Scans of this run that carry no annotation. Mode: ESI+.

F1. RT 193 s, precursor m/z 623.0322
331.9533 Th / 16
393.9702 Th / 30
413.9774 Th / 16
415.9716 Th / 15
455.9877 Th / 23
475.9947 Th / 26
477.9873 Th / 44
540.0052 Th / 100
558.0170 Th / 38
623.0320 Th / 99

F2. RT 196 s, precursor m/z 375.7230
120.0797 Th / 41
129.1040 Th / 40
130.0865 Th / 35
147.1131 Th / 55
199.1807 Th / 72
230.1502 Th / 33
231.1124 Th / 34
243.1340 Th / 51
248.1606 Th / 100
249.1218 Th / 80

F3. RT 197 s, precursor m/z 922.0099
140.0737 Th / 6
213.1676 Th / 5
215.1444 Th / 6
242.1878 Th / 6
273.1191 Th / 6
532.1799 Th / 6
677.9773 Th / 6
790.0090 Th / 7
920.4471 Th / 8
922.0065 Th / 100

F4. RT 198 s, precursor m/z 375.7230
120.0827 Th / 59
129.1032 Th / 32
130.0845 Th / 33
147.1142 Th / 69
176.1090 Th / 33
186.0926 Th / 35
199.1833 Th / 63
215.1372 Th / 34
248.1588 Th / 100
249.1212 Th / 94

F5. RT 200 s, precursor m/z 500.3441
143.1167 Th / 56
171.1137 Th / 100
171.1473 Th / 37
195.0758 Th / 9
199.1387 Th / 16
208.0684 Th / 8
225.1608 Th / 11
231.1710 Th / 16
270.1838 Th / 24
271.1801 Th / 11

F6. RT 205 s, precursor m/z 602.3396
120.0832 Th / 27
185.1637 Th / 34
199.1807 Th / 100
201.1237 Th / 80
213.1612 Th / 45
227.1779 Th / 62
229.1192 Th / 54
261.1465 Th / 21
277.1179 Th / 21
342.2025 Th / 93

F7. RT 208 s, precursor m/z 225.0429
121.0236 Th / 2
128.0623 Th / 2
169.0055 Th / 3
191.0019 Th / 7
191.1101 Th / 2
205.0719 Th / 2
207.0307 Th / 8
209.0092 Th / 7
225.0425 Th / 100

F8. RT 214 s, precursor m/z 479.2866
120.0817 Th / 71
121.0874 Th / 10
128.1034 Th / 11
173.1313 Th / 100
201.1226 Th / 30
202.1202 Th / 7
223.1442 Th / 7
225.0414 Th / 7
279.1687 Th / 23
335.2495 Th / 8

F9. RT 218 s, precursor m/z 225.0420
167.0669 Th / 2
169.0367 Th / 3
185.0625 Th / 5
191.0069 Th / 6
192.9743 Th / 3
207.0327 Th / 10
209.0079 Th / 7
211.0005 Th / 3
214.9918 Th / 2
225.0441 Th / 100

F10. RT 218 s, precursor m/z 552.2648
148.0033 Th / 100
335.2420 Th / 10
393.2370 Th / 9
409.2267 Th / 18
410.2328 Th / 11
427.2182 Th / 19
427.2390 Th / 17
428.2551 Th / 9
518.2557 Th / 18
534.1973 Th / 10

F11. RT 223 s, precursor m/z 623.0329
331.9518 Th / 11
393.9703 Th / 21
413.9753 Th / 13
415.9694 Th / 12
455.9865 Th / 17
475.9948 Th / 19
477.9876 Th / 33
540.0049 Th / 100
558.0150 Th / 26
623.0302 Th / 80

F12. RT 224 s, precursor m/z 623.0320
331.9519 Th / 13
393.9693 Th / 23
413.9762 Th / 17
415.9679 Th / 13
455.9875 Th / 20
475.9929 Th / 26
477.9885 Th / 36
540.0055 Th / 100
558.0174 Th / 32
623.0311 Th / 87

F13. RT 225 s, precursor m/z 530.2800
126.0238 Th / 42
145.1001 Th / 25
208.0610 Th / 31
211.1449 Th / 65
323.2384 Th / 26
333.2164 Th / 39
335.2359 Th / 28
351.2300 Th / 100
369.2451 Th / 70
387.2520 Th / 40

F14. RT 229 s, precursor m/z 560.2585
124.0776 Th / 9
130.0784 Th / 9
141.0935 Th / 12
148.0040 Th / 11
208.0570 Th / 9
232.1245 Th / 7
399.1943 Th / 7
525.2505 Th / 11
558.2506 Th / 66
560.2628 Th / 100

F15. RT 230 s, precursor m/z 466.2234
157.1056 Th / 14
159.1174 Th / 7
171.1175 Th / 11
207.1167 Th / 9
249.1633 Th / 25
267.1739 Th / 15
277.1968 Th / 10
295.2052 Th / 100
296.2072 Th / 18
297.2051 Th / 6

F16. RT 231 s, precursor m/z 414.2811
130.0903 Th / 16
147.1140 Th / 33
199.1813 Th / 100
201.1241 Th / 28
227.1737 Th / 39
229.1193 Th / 57
260.1957 Th / 35
342.2013 Th / 76
343.2074 Th / 17
373.2799 Th / 14

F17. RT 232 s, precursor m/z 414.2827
130.0892 Th / 20
147.1133 Th / 38
199.1814 Th / 100
201.1262 Th / 30
227.1748 Th / 36
229.1192 Th / 57
260.1952 Th / 23
342.2016 Th / 73
343.2059 Th / 13
373.2744 Th / 12

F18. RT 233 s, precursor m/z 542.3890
148.0082 Th / 7
171.1513 Th / 36
172.1552 Th / 11
185.1643 Th / 16
199.1447 Th / 100
200.1503 Th / 17
213.1640 Th / 11
298.1939 Th / 10
298.2109 Th / 15
312.2142 Th / 7

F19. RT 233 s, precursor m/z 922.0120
278.9206 Th / 6
301.1238 Th / 12
327.1812 Th / 8
353.2435 Th / 6
420.2140 Th / 8
497.2851 Th / 6
576.2709 Th / 13
577.2375 Th / 6
704.3058 Th / 6
922.0115 Th / 100

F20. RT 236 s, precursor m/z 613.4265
143.1174 Th / 16
171.1132 Th / 85
171.1513 Th / 16
185.1657 Th / 23
213.1622 Th / 19
245.1854 Th / 23
270.1807 Th / 100
271.1865 Th / 19
369.2463 Th / 24
462.2697 Th / 14

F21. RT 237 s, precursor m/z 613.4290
143.1192 Th / 17
171.1131 Th / 90
171.1528 Th / 27
185.1660 Th / 19
199.1453 Th / 28
213.1611 Th / 19
225.1603 Th / 21
270.1795 Th / 100
271.1866 Th / 23
369.2479 Th / 28

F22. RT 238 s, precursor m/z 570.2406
148.0083 Th / 6
411.2296 Th / 3
429.2607 Th / 5
447.2696 Th / 3
482.2355 Th / 4
500.2476 Th / 3
517.2301 Th / 3
534.2150 Th / 6
552.2145 Th / 6
570.2396 Th / 100

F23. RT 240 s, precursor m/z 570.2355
148.0020 Th / 10
199.1791 Th / 12
213.1201 Th / 8
227.1910 Th / 9
429.2560 Th / 8
491.3265 Th / 8
550.2155 Th / 14
552.2313 Th / 15
568.2175 Th / 14
570.2403 Th / 100

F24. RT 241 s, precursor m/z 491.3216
120.0825 Th / 18
166.0920 Th / 10
185.1679 Th / 100
186.1706 Th / 17
213.1585 Th / 55
214.1652 Th / 7
219.1483 Th / 15
245.1895 Th / 5
279.1711 Th / 17
280.1800 Th / 4

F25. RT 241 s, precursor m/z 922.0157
115.0721 Th / 6
231.1644 Th / 6
238.1315 Th / 7
335.2356 Th / 7
478.2694 Th / 8
493.1044 Th / 6
496.2746 Th / 6
514.2880 Th / 7
558.2320 Th / 12
922.0020 Th / 100

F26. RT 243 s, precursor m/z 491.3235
126.0237 Th / 24
173.0960 Th / 13
183.1161 Th / 11
208.0644 Th / 19
209.1333 Th / 100
210.1374 Th / 11
227.1429 Th / 19
333.2193 Th / 34
351.2292 Th / 28
476.2433 Th / 16

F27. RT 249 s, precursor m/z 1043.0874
462.2652 Th / 28
480.2769 Th / 32
498.2873 Th / 33
516.2966 Th / 100
517.3008 Th / 28
538.2809 Th / 99
539.2833 Th / 27
540.2820 Th / 10
1031.5938 Th / 32
1032.5973 Th / 18

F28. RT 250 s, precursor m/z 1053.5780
462.2667 Th / 31
463.2674 Th / 11
480.2771 Th / 22
498.2906 Th / 12
516.2994 Th / 17
520.2700 Th / 25
521.2769 Th / 9
538.2797 Th / 100
539.2831 Th / 30
540.2817 Th / 9

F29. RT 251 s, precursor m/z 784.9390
337.2515 Th / 18
462.2661 Th / 73
463.2713 Th / 23
480.2766 Th / 38
481.2820 Th / 12
498.2878 Th / 22
516.2983 Th / 27
520.2692 Th / 30
538.2795 Th / 100
539.2824 Th / 30

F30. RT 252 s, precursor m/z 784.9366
337.2516 Th / 19
462.2663 Th / 67
463.2658 Th / 21
480.2781 Th / 40
498.2877 Th / 20
516.2985 Th / 28
520.2703 Th / 29
538.2791 Th / 100
539.2831 Th / 28
540.2788 Th / 10

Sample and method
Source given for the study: animalia
Mass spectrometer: maXis
Preparation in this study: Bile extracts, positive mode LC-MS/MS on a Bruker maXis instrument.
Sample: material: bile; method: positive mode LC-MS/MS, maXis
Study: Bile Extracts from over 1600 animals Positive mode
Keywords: Bile Acids, Animals, Bile Salts
